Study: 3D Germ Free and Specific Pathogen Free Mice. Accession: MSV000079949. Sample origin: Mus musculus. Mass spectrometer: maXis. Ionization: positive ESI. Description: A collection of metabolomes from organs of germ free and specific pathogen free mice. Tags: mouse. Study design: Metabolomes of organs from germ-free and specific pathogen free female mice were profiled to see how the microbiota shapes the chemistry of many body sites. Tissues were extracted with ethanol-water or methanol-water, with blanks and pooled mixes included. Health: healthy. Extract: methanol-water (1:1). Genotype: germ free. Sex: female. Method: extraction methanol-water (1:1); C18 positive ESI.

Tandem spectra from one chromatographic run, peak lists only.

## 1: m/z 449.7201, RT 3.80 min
103.067 17
120.081 13
123.095 17
130.063 13
132.100 13
148.042 14
151.142 14
175.108 14
183.145 14
201.125 24
204.144 16
223.076 14
245.102 15
260.146 14
264.085 13
264.145 16
271.059 100
271.203 14
272.064 26
374.258 14
412.256 16
447.279 15

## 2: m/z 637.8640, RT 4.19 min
101.853 14
143.088 18
181.042 19
185.163 20
199.180 16
207.065 100
207.129 14
209.076 19
220.138 14
227.175 45
228.131 15
326.243 27
345.190 27
404.220 17
425.309 16
426.234 15
489.312 16
525.277 21
556.756 14
588.374 16
619.245 17
624.761 16

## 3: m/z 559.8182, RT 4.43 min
171.152 59
187.070 89
204.198 57
205.069 100
215.141 59
248.120 97
273.087 60
317.153 66
326.243 65
339.119 64
358.406 65
362.210 61
385.206 61
414.242 60
438.212 57
457.369 74
462.269 82
471.278 58
490.320 59
498.160 60
513.256 76
531.255 65

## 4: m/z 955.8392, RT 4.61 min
112.072 14
116.081 18
177.037 14
201.115 15
206.903 22
215.138 100
216.140 14
218.143 28
229.150 13
240.171 15
293.192 13
341.156 13
423.372 16
478.198 14
482.295 24
688.287 13
793.414 13
825.256 15
835.493 16
855.590 13
889.700 14
954.297 14

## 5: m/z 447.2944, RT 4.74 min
107.048 13
124.041 14
133.103 13
148.110 32
156.089 14
172.945 13
187.148 16
189.041 13
192.100 15
216.145 13
241.120 13
249.158 14
268.113 13
269.084 19
270.082 13
274.129 13
286.078 13
297.113 14
314.168 15
389.265 13
434.767 15
447.291 100

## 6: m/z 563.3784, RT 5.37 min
93.981 16
113.095 12
122.045 12
126.024 11
134.022 10
178.048 11
178.086 9
211.070 10
229.153 12
248.002 10
262.856 11
276.127 10
279.131 12
347.038 9
354.207 11
371.265 9
389.160 9
448.073 9
461.242 10
478.298 13
500.180 10
563.378 100

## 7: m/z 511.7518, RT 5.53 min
93.069 12
95.081 14
161.128 11
175.149 17
198.033 14
201.165 12
207.029 11
217.192 11
271.056 12
275.010 12
279.037 12
280.062 39
293.019 14
335.030 22
423.366 12
425.094 24
481.087 100
491.234 14
499.093 11
500.245 100
500.744 39
501.249 29

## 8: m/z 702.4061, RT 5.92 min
80.947 19
81.004 20
86.095 19
139.018 18
203.194 19
209.171 17
226.893 17
263.178 21
286.179 19
319.095 20
333.181 100
334.189 26
377.110 24
446.267 33
471.242 19
482.289 17
486.077 17
490.077 23
505.180 21
587.336 22
620.371 18
667.359 24

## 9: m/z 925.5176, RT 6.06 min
49.971 12
84.041 11
112.112 10
127.034 9
147.050 9
169.100 11
224.128 9
231.101 9
245.058 8
258.104 8
337.269 34
401.100 9
419.248 8
429.177 13
487.168 9
749.921 9
781.093 12
782.927 11
878.346 15
921.541 11
922.008 100
923.012 39

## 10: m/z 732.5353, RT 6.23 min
113.104 11
147.084 13
152.077 12
184.075 11
185.074 12
230.048 12
233.171 15
300.287 24
307.077 12
318.299 100
319.300 28
331.145 12
333.214 12
349.256 11
425.200 15
431.016 12
437.191 47
439.195 11
547.145 12
561.178 14
635.008 12
731.022 11

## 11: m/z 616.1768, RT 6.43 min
71.078 8
94.922 8
110.105 7
176.070 9
223.062 8
274.142 7
281.217 8
313.038 9
337.108 8
440.218 7
443.359 11
450.719 8
480.365 7
484.242 8
497.166 8
516.290 8
555.173 11
557.162 39
558.178 10
559.174 7
614.189 16
616.177 100

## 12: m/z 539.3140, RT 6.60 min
87.048 13
104.107 63
105.105 13
131.083 13
146.977 15
147.122 14
159.046 16
184.071 13
240.092 24
318.190 15
398.176 13
438.113 15
442.224 13
473.207 24
481.172 15
482.882 13
483.247 100
484.253 28
495.044 13
497.192 14
503.203 12
536.322 13

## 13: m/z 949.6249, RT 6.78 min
104.108 9
184.071 12
240.099 3
337.294 3
397.209 4
409.223 3
421.339 4
455.318 3
460.209 3
478.320 6
488.279 3
496.340 100
497.341 35
498.345 9
499.349 3
518.321 20
518.420 4
519.337 4
519.393 4
520.329 3
575.284 3
690.176 3

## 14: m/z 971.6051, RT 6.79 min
104.105 6
177.158 6
187.102 8
356.185 5
469.862 5
496.338 31
497.348 6
498.337 5
516.218 5
518.321 100
519.322 69
520.361 11
522.306 5
534.299 6
546.773 7
559.273 6
559.310 8
621.421 5
623.425 6
876.468 7
968.203 8
968.544 6

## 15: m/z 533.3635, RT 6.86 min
104.110 11
138.907 9
184.071 8
190.958 7
240.107 9
259.108 7
274.948 8
294.095 7
295.019 8
307.268 7
311.085 9
323.216 8
351.245 9
351.279 9
359.689 12
360.251 10
420.180 7
445.001 9
518.301 8
526.812 7
528.602 6
533.363 100

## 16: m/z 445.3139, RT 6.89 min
80.071 19
95.059 11
109.094 12
116.074 13
149.135 10
165.091 50
166.087 13
166.104 13
177.087 11
180.975 12
209.113 14
217.128 10
244.070 13
327.181 11
332.202 12
341.204 12
351.156 12
387.252 12
419.187 12
420.189 11
438.188 11
445.313 100

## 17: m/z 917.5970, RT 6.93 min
142.025 9
273.129 6
285.311 5
339.288 32
340.290 20
364.263 5
420.293 8
434.257 5
438.298 32
439.298 12
441.378 5
460.282 6
462.294 26
463.306 9
476.247 6
480.308 100
481.308 34
482.263 18
482.310 11
482.364 5
852.454 5
899.404 6

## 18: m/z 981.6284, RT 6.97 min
104.105 10
105.108 6
210.040 5
224.087 6
401.479 5
438.297 5
485.268 15
496.333 5
498.305 5
504.345 6
508.331 5
514.192 5
519.860 5
522.357 17
523.315 5
523.354 8
544.335 100
545.336 40
546.273 5
546.352 6
615.676 6
643.343 5

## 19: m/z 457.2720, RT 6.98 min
84.078 7
133.084 7
134.999 5
140.068 7
160.076 6
162.026 10
176.992 15
190.130 6
200.100 6
228.206 6
283.294 6
284.294 7
308.957 7
313.291 7
314.277 9
323.170 7
337.267 8
399.227 8
413.909 7
417.236 100
418.244 6
439.311 6

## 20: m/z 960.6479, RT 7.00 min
103.991 5
104.108 14
134.877 5
176.062 4
184.072 8
203.117 5
313.277 5
398.815 5
480.343 22
481.297 5
481.346 11
482.358 8
496.337 5
502.318 5
504.353 9
518.324 9
522.355 100
523.359 32
524.357 11
525.363 6
527.274 4
851.310 5

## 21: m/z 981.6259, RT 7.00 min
104.105 16
173.136 14
303.084 13
417.029 11
434.986 12
454.546 13
480.341 19
485.266 11
502.322 35
504.430 16
522.351 13
524.361 11
528.603 11
542.324 16
544.337 100
544.394 13
545.339 32
545.504 19
546.340 16
560.227 15
576.262 14
695.230 11

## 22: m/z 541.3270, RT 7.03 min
86.094 12
104.106 27
125.095 10
139.032 9
141.097 9
146.978 10
177.995 10
181.077 12
233.054 9
236.096 9
282.906 9
370.660 13
377.720 11
404.172 9
471.143 9
475.222 9
477.242 9
485.264 100
485.319 12
486.265 18
486.339 11
524.197 9

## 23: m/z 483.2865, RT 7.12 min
104.107 7
124.997 6
145.997 6
172.953 6
176.994 14
242.283 10
243.291 7
292.302 6
299.258 6
313.277 15
325.153 6
339.345 8
425.244 9
441.778 7
443.252 100
444.261 13
446.307 11
454.232 8
459.210 7
460.217 8
480.346 17
481.354 8

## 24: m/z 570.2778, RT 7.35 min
123.045 14
124.939 36
147.038 13
161.061 11
179.106 11
184.080 11
215.130 13
219.069 12
229.048 14
336.197 12
383.172 12
393.333 14
409.308 12
415.322 12
456.184 14
465.233 100
465.328 18
466.235 16
467.245 20
481.220 12
483.243 77
484.250 20

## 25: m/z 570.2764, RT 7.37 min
104.107 11
124.934 21
130.079 11
147.050 9
184.072 9
191.104 10
243.297 10
273.102 10
341.303 9
389.156 9
391.317 10
465.235 100
466.236 9
466.269 11
467.241 11
468.230 12
481.197 10
482.218 9
483.243 61
483.305 13
484.248 12
536.248 9

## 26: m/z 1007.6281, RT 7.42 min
216.063 6
317.797 4
338.365 4
340.192 5
341.303 33
342.310 5
421.274 6
464.313 18
464.378 4
465.320 9
466.339 4
482.325 100
483.331 24
484.329 11
504.297 11
524.370 10
525.371 10
526.290 20
527.283 14
527.293 6
527.307 8
897.123 4

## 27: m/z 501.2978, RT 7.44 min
73.059 3
85.096 3
145.996 3
157.099 3
163.159 2
164.009 3
177.129 3
184.077 3
194.999 5
214.197 2
274.148 2
341.306 18
342.319 4
363.345 3
367.201 3
439.142 3
443.253 12
443.335 3
461.205 4
461.263 100
462.268 8
477.215 3

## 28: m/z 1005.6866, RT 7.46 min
104.107 7
159.091 3
184.074 15
216.057 3
258.109 3
331.084 3
341.323 3
363.402 3
482.326 7
483.438 3
506.361 5
523.102 3
524.302 3
524.371 100
524.489 2
525.375 40
526.307 3
526.377 9
527.375 3
546.354 8
547.351 3
619.312 3

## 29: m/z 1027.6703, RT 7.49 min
104.105 9
232.106 8
251.152 10
338.317 9
487.273 13
504.295 9
506.347 8
524.371 21
524.411 9
527.370 7
527.698 8
543.528 7
546.350 100
546.457 9
547.089 12
547.358 33
548.300 9
548.360 11
549.362 8
616.318 8
839.370 7
889.564 8

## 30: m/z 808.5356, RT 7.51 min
104.106 20
105.109 25
140.066 10
298.207 10
362.284 8
365.055 7
524.378 7
543.453 8
546.352 100
546.416 18
546.502 9
547.360 48
550.380 8
554.346 15
627.453 8
664.280 9
748.299 7
790.442 8
805.039 10
805.510 7
805.557 8
806.998 9

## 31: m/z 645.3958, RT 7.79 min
84.079 12
117.094 8
186.909 9
191.134 9
199.021 28
199.061 11
252.240 11
272.161 9
333.142 10
341.299 8
345.233 8
425.910 9
469.366 100
470.365 28
471.362 9
472.314 10
487.270 10
498.794 8
527.379 8
601.154 8
638.665 9
645.399 22

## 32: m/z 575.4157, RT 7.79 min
124.997 10
133.976 11
182.079 11
184.071 15
195.098 12
215.167 14
215.964 10
251.013 9
252.973 9
277.207 10
309.066 11
311.110 9
317.726 13
354.989 9
375.171 10
375.213 9
383.125 9
404.172 11
419.245 12
437.224 9
508.770 10
575.416 100

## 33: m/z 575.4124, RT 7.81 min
104.110 19
142.950 6
184.071 20
188.945 8
189.082 8
246.942 8
250.183 7
263.204 7
291.915 7
330.983 8
343.220 8
405.220 6
429.388 8
456.312 7
485.788 7
503.106 7
518.312 7
530.388 10
557.390 6
558.437 8
573.366 8
575.419 100

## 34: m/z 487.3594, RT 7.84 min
121.105 13
128.056 10
145.047 12
176.992 7
206.152 15
216.987 8
231.138 8
235.141 10
249.903 10
256.319 8
324.229 9
329.079 10
329.184 11
375.344 10
409.268 7
411.184 8
437.183 9
438.422 8
443.314 7
445.273 12
447.286 8
487.358 100

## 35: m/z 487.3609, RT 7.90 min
176.999 12
216.917 6
254.949 8
267.001 7
274.827 7
287.010 7
288.828 12
289.082 8
294.914 8
321.019 9
329.191 7
366.139 10
367.197 7
385.030 7
394.294 7
419.169 9
425.298 12
435.252 10
443.201 8
477.650 7
484.238 9
487.362 100

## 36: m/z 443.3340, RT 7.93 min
85.063 10
93.131 8
98.983 9
103.051 8
110.034 9
137.058 10
156.035 8
157.097 8
188.983 10
216.089 11
230.090 8
240.166 7
263.252 8
269.227 7
285.258 10
313.270 7
319.202 7
326.211 8
339.217 8
388.160 15
399.228 7
443.332 100

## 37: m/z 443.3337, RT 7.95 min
87.051 6
97.886 7
116.021 7
121.063 9
137.042 6
138.063 10
155.008 11
165.099 7
183.003 8
223.112 8
235.135 7
241.197 8
246.155 7
299.269 8
310.021 6
313.129 6
329.184 7
341.134 10
399.220 7
399.248 10
438.717 6
443.334 100

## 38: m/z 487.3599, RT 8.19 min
128.024 11
132.095 12
136.052 9
148.999 11
151.071 9
152.053 10
172.000 13
182.076 13
185.011 9
213.078 8
248.133 7
264.146 10
302.185 8
311.899 7
339.280 9
361.275 12
435.413 9
455.224 8
472.196 8
485.318 9
485.371 8
487.356 100

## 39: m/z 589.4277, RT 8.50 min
109.027 9
138.072 10
143.083 9
166.099 8
184.074 8
190.969 7
233.179 7
240.305 10
257.115 16
279.227 11
296.192 9
309.321 7
379.123 7
384.273 8
385.361 8
390.207 9
411.354 21
425.117 7
464.307 7
587.355 7
587.464 9
589.427 100

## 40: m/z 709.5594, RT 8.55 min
184.069 9
198.048 8
301.285 7
307.176 7
332.192 7
349.214 19
350.215 10
350.281 10
351.256 11
352.261 7
353.157 11
353.265 100
354.272 13
355.269 8
365.296 9
376.297 7
379.283 61
380.286 17
381.296 7
479.344 8
592.545 7
707.478 9

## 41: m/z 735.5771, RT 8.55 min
104.107 4
118.893 5
146.076 5
179.045 5
184.074 33
185.076 7
277.136 3
349.214 9
377.300 5
379.282 100
380.287 25
381.276 4
403.285 4
405.257 4
407.172 4
419.103 4
424.275 4
428.190 3
478.326 4
482.342 4
503.356 5
731.594 4

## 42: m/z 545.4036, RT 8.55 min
155.009 8
161.134 9
184.888 14
221.252 9
242.287 10
265.179 10
273.981 9
291.324 9
291.888 11
323.186 8
324.166 10
330.192 8
333.229 10
349.207 11
350.380 8
454.323 8
459.222 10
483.697 9
499.355 9
502.349 10
542.386 10
545.403 100

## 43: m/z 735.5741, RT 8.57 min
86.097 12
104.109 15
106.073 13
184.072 100
184.107 12
185.077 18
272.283 9
344.761 9
349.210 19
350.205 9
379.285 45
380.291 19
381.293 17
381.324 9
431.318 10
457.141 9
496.347 9
628.374 10
664.646 10
674.404 9
732.571 10
735.575 11

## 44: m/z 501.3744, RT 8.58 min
140.067 7
153.055 10
154.153 11
157.087 9
173.084 10
177.068 7
184.083 14
191.140 8
244.061 11
245.155 9
270.932 9
289.156 8
313.210 8
314.221 7
322.896 9
333.004 7
343.186 8
349.163 7
360.218 10
387.284 11
499.460 8
501.376 100

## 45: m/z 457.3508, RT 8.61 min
90.893 7
111.079 10
120.003 15
176.104 8
185.050 9
186.016 8
205.003 9
246.158 14
251.067 6
280.238 9
313.260 7
329.011 8
337.009 9
337.239 7
358.236 9
369.307 8
372.795 7
399.284 9
440.385 6
441.349 6
455.535 10
457.349 100

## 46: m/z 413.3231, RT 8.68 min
119.090 13
121.103 10
123.121 14
136.965 11
145.118 10
149.133 15
161.161 16
173.128 11
185.009 14
185.141 8
189.010 10
191.181 10
233.200 15
243.204 10
270.239 9
296.243 11
319.198 10
325.232 7
332.296 9
337.206 10
338.218 8
413.323 100

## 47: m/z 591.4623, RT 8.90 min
104.109 46
145.999 47
155.006 44
175.151 45
184.979 47
227.028 41
234.907 43
271.915 46
282.277 47
307.192 40
310.319 42
339.217 48
343.124 59
465.367 41
474.806 42
532.124 44
533.253 100
579.427 43
587.404 62
588.415 64
589.380 50
589.440 53

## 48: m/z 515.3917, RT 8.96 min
154.067 13
178.115 10
190.992 11
211.212 12
244.844 11
256.266 10
281.808 13
347.035 11
363.179 12
378.305 11
397.281 10
423.440 10
439.014 10
467.260 13
469.153 12
471.166 10
473.088 10
512.999 12
513.305 14
513.341 13
513.386 11
515.398 100

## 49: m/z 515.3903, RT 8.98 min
111.117 9
199.014 12
227.094 12
228.922 14
236.209 8
256.259 14
270.923 8
274.277 11
275.104 10
283.256 20
284.266 7
286.186 15
308.836 9
372.734 9
372.815 7
404.468 11
469.314 8
475.317 7
510.804 8
512.508 14
513.336 7
515.391 100

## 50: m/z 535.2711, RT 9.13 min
174.050 2
174.202 2
237.059 3
270.118 2
275.120 2
298.163 2
361.302 2
419.175 2
435.249 5
435.742 2
436.248 6
447.221 7
461.224 3
462.323 2
474.697 2
476.149 2
489.290 2
506.228 4
507.276 8
508.276 10
520.236 2
535.269 100

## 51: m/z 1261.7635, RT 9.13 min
126.055 2
186.078 6
204.086 20
294.065 2
334.416 2
366.140 100
367.142 15
368.144 3
368.238 2
528.192 4
572.521 4
573.527 2
575.523 2

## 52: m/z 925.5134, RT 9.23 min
99.078 6
120.090 6
122.098 6
155.013 8
178.165 7
280.327 6
311.250 6
337.274 100
338.277 17
366.142 6
422.899 6
457.288 6
465.164 7
473.275 6
592.982 6
599.496 7
618.174 7
756.563 6
907.519 6
922.014 24
922.488 9
923.029 11

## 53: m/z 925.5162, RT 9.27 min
91.116 6
125.092 6
157.119 6
213.848 6
291.221 8
309.009 6
337.272 100
338.095 7
338.273 22
339.282 9
340.077 6
444.024 7
474.273 6
490.010 7
600.503 10
694.887 6
741.489 6
777.273 7
907.491 6
922.005 33
922.999 17
924.007 13

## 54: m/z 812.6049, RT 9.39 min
93.068 9
133.082 9
159.106 8
184.074 100
185.071 15
186.078 7
245.152 8
246.143 8
261.163 7
302.175 7
369.215 7
381.298 10
413.861 7
465.250 8
505.381 7
552.192 8
629.549 7
669.455 9
670.612 8
673.592 10
724.485 7
808.717 9

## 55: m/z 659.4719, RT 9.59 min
87.043 15
88.046 14
98.060 14
128.069 21
264.263 16
265.117 12
268.012 11
283.295 14
337.112 15
375.032 14
390.298 13
428.317 12
429.272 13
439.209 15
461.302 12
489.418 11
491.262 12
495.271 25
594.350 11
595.829 13
626.417 12
659.470 100

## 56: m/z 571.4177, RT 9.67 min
80.950 12
178.133 11
189.054 13
247.088 13
261.218 12
282.279 10
295.218 11
372.162 19
394.030 11
400.062 12
406.269 10
422.262 12
445.132 13
467.336 10
483.245 11
485.353 12
517.768 14
568.349 10
569.330 12
569.416 10
569.454 11
571.417 100

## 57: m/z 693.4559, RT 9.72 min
179.082 11
189.114 10
211.092 13
212.108 10
231.104 12
242.294 11
310.196 10
336.116 12
347.297 11
367.331 12
386.424 10
391.745 12
397.784 14
399.323 14
426.685 12
437.212 13
505.347 30
544.688 12
577.275 11
691.447 29
691.640 14
693.456 100

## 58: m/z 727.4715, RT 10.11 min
94.131 13
175.135 14
184.074 14
200.120 24
203.128 34
208.056 12
218.945 12
229.141 17
233.175 12
247.207 12
254.185 13
258.160 12
264.835 12
269.814 12
314.686 14
316.716 14
614.694 12
681.471 13
685.438 52
686.438 41
687.437 20
727.468 100

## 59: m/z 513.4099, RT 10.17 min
109.102 10
167.066 13
173.007 11
176.022 10
184.887 12
185.940 12
201.127 17
201.875 13
211.147 9
226.877 11
252.874 10
261.099 10
283.263 9
344.826 10
355.801 10
366.366 10
408.786 11
426.807 10
439.391 9
469.311 22
469.354 13
513.410 100

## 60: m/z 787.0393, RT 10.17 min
86.094 14
87.045 19
117.092 16
138.011 13
161.932 14
166.127 15
167.061 12
184.073 100
185.073 12
186.126 33
233.175 12
284.833 14
302.213 13
355.078 12
451.195 13
455.173 12
482.353 12
487.360 12
605.551 12
654.062 13
672.940 16
784.575 23

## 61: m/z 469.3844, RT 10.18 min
111.077 14
155.109 13
159.126 11
162.910 11
184.889 9
188.074 9
203.216 9
240.126 11
282.164 9
295.217 16
312.316 12
325.159 10
371.164 10
400.900 9
439.441 9
443.279 10
449.406 11
454.350 10
467.292 9
467.404 10
467.795 14
469.384 100

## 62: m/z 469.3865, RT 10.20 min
126.124 11
134.015 8
154.084 10
155.006 7
184.891 11
235.168 9
243.055 7
255.251 10
270.242 7
279.028 10
301.035 6
346.793 6
371.177 7
425.302 5
427.274 5
431.729 6
443.146 6
448.426 6
466.520 6
469.387 100

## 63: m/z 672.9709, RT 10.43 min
87.043 100
115.082 55
146.910 55
175.129 54
186.129 51
190.892 57
235.162 53
255.152 51
319.979 50
322.719 66
336.884 51
342.765 50
371.169 56
378.241 52
409.286 50
467.047 59
631.399 57
669.431 67
669.930 68
669.983 51
670.426 53
670.624 51
